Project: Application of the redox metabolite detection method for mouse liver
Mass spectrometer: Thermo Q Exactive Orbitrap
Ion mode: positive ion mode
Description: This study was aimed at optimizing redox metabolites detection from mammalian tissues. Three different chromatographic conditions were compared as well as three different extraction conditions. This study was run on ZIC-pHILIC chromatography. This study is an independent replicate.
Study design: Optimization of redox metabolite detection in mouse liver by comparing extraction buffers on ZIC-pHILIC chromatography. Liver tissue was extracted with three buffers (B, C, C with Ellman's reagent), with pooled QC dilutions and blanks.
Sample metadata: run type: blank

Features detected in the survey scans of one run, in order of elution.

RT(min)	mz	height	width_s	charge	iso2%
19.24	227.200	1.5e4	20	-	-
19.24	227.128	1.2e4	12	-	-
19.27	201.160	2.1e4	30	-	-
19.27	237.185	1.1e4	9	-	-
19.29	686.200	1.8e4	35	-	-
19.29	200.201	1.8e4	74	-	-
19.29	194.154	1.7e4	15	-	-
19.29	293.174	1.5e4	20	-	-
19.29	256.175	1.4e4	63	-	-
19.29	133.101	1.4e4	12	-	-
19.29	84.044	1.1e4	14	-	-
19.32	406.887	1.6e4	39	-	-
19.32	204.123	1.4e4	20	-	-
19.32	326.146	1.4e4	12	-	-
19.32	108.044	1.3e4	27	-	-
19.34	124.097	1.4e4	14	-	-
19.34	570.456	1.3e4	14	-	-
19.37	140.107	2.0e4	80	-	-
19.37	324.859	1.8e4	11	-	-
19.37	322.905	1.8e4	21	-	-
19.37	146.926	1.8e4	15	-	-
19.37	143.070	1.6e4	9	-	-
19.37	166.086	1.5e4	14	-	-
19.39	332.331	2.5e4	20	-	-
19.39	464.373	2.0e4	21	-	-
19.39	122.096	1.9e4	87	-	-
19.39	164.128	1.8e4	6	-	-
19.39	407.269	1.7e4	14	-	-
19.39	440.837	1.7e4	21	-	-
19.39	288.195	1.5e4	9	-	-
19.42	352.900	1.6e4	11	-	-
19.42	155.082	1.5e4	26	-	-
19.42	185.092	1.3e4	35	-	-
19.42	167.143	1.3e4	11	-	-
19.42	179.091	1.3e4	17	-	-
19.42	172.141	1.1e4	14	-	-
19.44	125.060	1.8e4	42	-	-
19.44	344.887	1.8e4	23	-	-
19.47	91.054	1.5e4	23	-	-
19.47	175.112	1.4e4	12	-	-
19.49	482.404	1.9e4	9	-	-
19.49	488.394	1.7e4	11	-	-
19.49	223.169	1.6e4	30	-	-
19.49	342.861	1.6e4	27	-	-
19.52	179.128	2.0e4	26	-	-
19.52	203.143	1.7e4	63	-	-
19.54	130.958	2.4e4	68	-	-
19.54	550.811	2.1e4	53	-	-
19.54	117.102	2.0e4	88	-	-
19.54	155.070	2.0e4	18	-	-
19.54	262.912	1.9e4	38	-	-
19.54	406.861	1.8e4	18	-	-
19.54	116.016	1.7e4	95	-	-
19.54	146.081	1.5e4	17	-	-
19.54	154.050	1.4e4	12	-	-
19.57	99.055	1.3e4	18	-	-
19.59	317.149	1.4e4	23	-	-
19.59	592.827	1.3e4	11	-	-
19.59	137.025	1.2e4	15	-	-
19.59	506.820	1.2e4	17	-	-
19.62	358.879	2.4e4	59	-	-
19.62	160.181	2.3e4	72	-	-
19.62	486.864	1.8e4	23	-	-
19.62	138.066	1.6e4	18	-	-
19.62	212.033	1.6e4	12	-	-
19.62	111.117	1.5e4	30	-	-
19.62	133.101	1.2e4	8	-	-
19.62	230.139	1.2e4	17	-	-
19.64	396.848	2.5e4	75	-	-
19.64	240.943	2.1e4	27	-	-
19.64	428.843	1.9e4	38	-	-
19.64	268.190	1.9e4	17	-	-
19.64	182.009	1.5e4	45	-	-
19.64	462.819	1.5e4	35	-	-
19.64	254.175	1.5e4	53	-	-
19.67	203.223	2.0e4	124	-	-
19.67	420.866	1.9e4	29	-	-
19.67	145.122	1.7e4	18	-	-
19.67	322.295	1.6e4	38	-	-
19.67	466.828	1.4e4	23	-	-
19.67	526.430	1.3e4	20	-	-
19.67	508.847	1.1e4	17	-	-
19.69	384.879	2.5e4	57	-	-
19.69	157.086	2.2e4	38	-	-
19.69	273.167	2.2e4	69	-	-
19.69	196.105	2.2e4	83	-	-
19.69	354.895	2.1e4	39	-	-
19.69	464.843	2.1e4	14	-	-
19.69	124.076	2.0e4	134	-	-
19.69	210.196	2.0e4	51	-	-
19.69	155.047	1.6e4	41	-	-
19.69	272.915	1.6e4	23	-	-
19.69	484.840	1.6e4	59	-	-
19.69	143.070	1.6e4	24	-	-
19.69	320.903	1.5e4	18	-	-
19.69	137.071	1.5e4	6	-	-
19.72	412.867	2.1e4	38	-	-
19.72	288.195	1.9e4	20	-	-
19.72	247.226	1.9e4	29	-	-
19.72	450.851	1.8e4	23	-	-
19.72	118.065	1.6e4	14	-	-
19.72	316.904	1.4e4	15	-	-
19.74	572.791	2.1e4	27	-	-
19.74	167.154	2.1e4	6	-	-
19.74	392.287	1.9e4	20	-	-
19.74	550.217	1.8e4	45	-	-
19.74	163.112	1.6e4	17	-	-
19.74	570.809	1.3e4	14	-	-
19.74	204.159	1.3e4	14	-	-
19.77	332.900	2.1e4	45	-	-
19.77	312.907	1.9e4	39	-	-
19.77	96.044	1.8e4	33	-	-
19.77	658.773	1.8e4	15	-	-
19.77	425.287	1.7e4	41	-	-
19.77	539.163	1.7e4	113	-	-
19.77	464.882	1.6e4	35	-	-
19.77	193.122	1.4e4	15	-	-
19.79	346.895	2.3e4	38	-	-
19.79	244.190	1.5e4	24	-	-
19.82	352.899	2.1e4	15	-	-
19.82	99.055	1.5e4	8	-	-
19.82	558.249	1.2e4	8	-	-
19.84	121.101	2.2e4	24	-	-
19.84	227.200	1.7e4	23	-	-
19.84	120.089	1.5e4	15	-	-
19.84	172.141	1.5e4	18	-	-
19.84	220.199	1.3e4	27	-	-
19.87	494.814	1.9e4	18	-	-
19.87	326.146	1.4e4	8	-	-
19.87	155.990	1.3e4	9	-	-
19.90	356.855	2.2e4	63	-	-
19.90	154.050	2.0e4	17	-	-
19.90	538.806	2.0e4	23	-	-
19.90	472.833	2.0e4	36	-	-
19.90	760.218	1.9e4	20	-	-
19.90	152.071	1.7e4	35	-	-
19.90	280.935	1.5e4	14	-	-
19.90	327.077	1.5e4	41	-	-
19.92	235.921	2.1e4	27	-	-
19.92	438.378	1.6e4	14	-	-
19.92	279.180	1.6e4	17	-	-
19.92	108.044	1.4e4	20	-	-
19.92	446.120	1.1e4	14	-	-
19.95	398.872	2.6e4	50	-	-
19.95	532.384	1.7e4	53	-	-
19.95	403.305	1.7e4	45	-	-
19.95	116.002	1.2e4	14	-	-
19.97	140.959	2.1e4	36	-	-
19.97	157.086	2.1e4	9	-	-
19.97	664.462	2.0e4	30	-	-
19.97	180.102	1.9e4	32	-	-
19.97	150.091	1.8e4	45	-	-
19.97	154.123	1.7e4	39	-	-
19.97	184.133	1.5e4	23	-	-
19.97	112.076	1.4e4	12	-	-
20.00	178.956	1.7e4	11	-	-
20.00	227.200	1.7e4	12	-	-
20.00	466.828	1.6e4	14	-	-
20.00	117.102	1.3e4	18	-	-
20.00	300.910	1.3e4	8	-	-
20.00	204.123	1.1e4	9	-	-
20.02	100.024	1.7e4	30	-	-
20.02	164.128	1.5e4	24	-	-
20.02	450.851	1.4e4	11	-	-
20.05	348.878	2.2e4	59	-	-
20.05	74.098	2.0e4	17	-	-
20.05	200.128	1.9e4	48	-	-
20.07	339.131	2.5e4	17	-	-
20.07	280.923	2.4e4	57	-	-
20.07	112.112	2.3e4	87	-	-
20.07	210.196	1.9e4	51	-	-
20.07	262.912	1.8e4	11	-	-
20.07	155.154	1.4e4	18	-	-
20.10	317.191	2.1e4	94	-	-
20.10	285.200	1.3e4	12	-	-
20.10	300.201	1.3e4	14	-	-
20.10	89.071	1.2e4	15	-	-
20.12	444.846	1.8e4	17	-	-
20.12	90.055	1.6e4	15	-	-
20.12	400.882	1.6e4	11	-	-
20.12	156.077	1.5e4	27	-	-
20.12	170.093	1.5e4	51	-	-
20.12	185.092	1.3e4	24	-	-
20.12	140.071	1.1e4	8	-	-
20.15	376.900	1.5e4	9	-	-
20.15	167.143	1.5e4	17	-	-
20.15	294.206	1.4e4	20	-	-
20.17	120.089	2.1e4	11	-	-
20.20	344.887	1.7e4	30	-	-
20.20	277.179	1.6e4	35	-	-
20.22	145.122	2.2e4	57	-	-
20.22	145.019	1.9e4	36	-	-
20.22	200.201	1.7e4	45	-	-
20.22	416.871	1.5e4	11	-	-
20.22	154.050	1.3e4	27	-	-
20.22	342.861	1.3e4	15	-	-
20.25	270.279	1.5e4	15	-	-
20.25	374.867	1.0e4	9	-	-
20.27	199.133	2.0e4	29	-	-
20.27	125.107	1.9e4	74	-	-
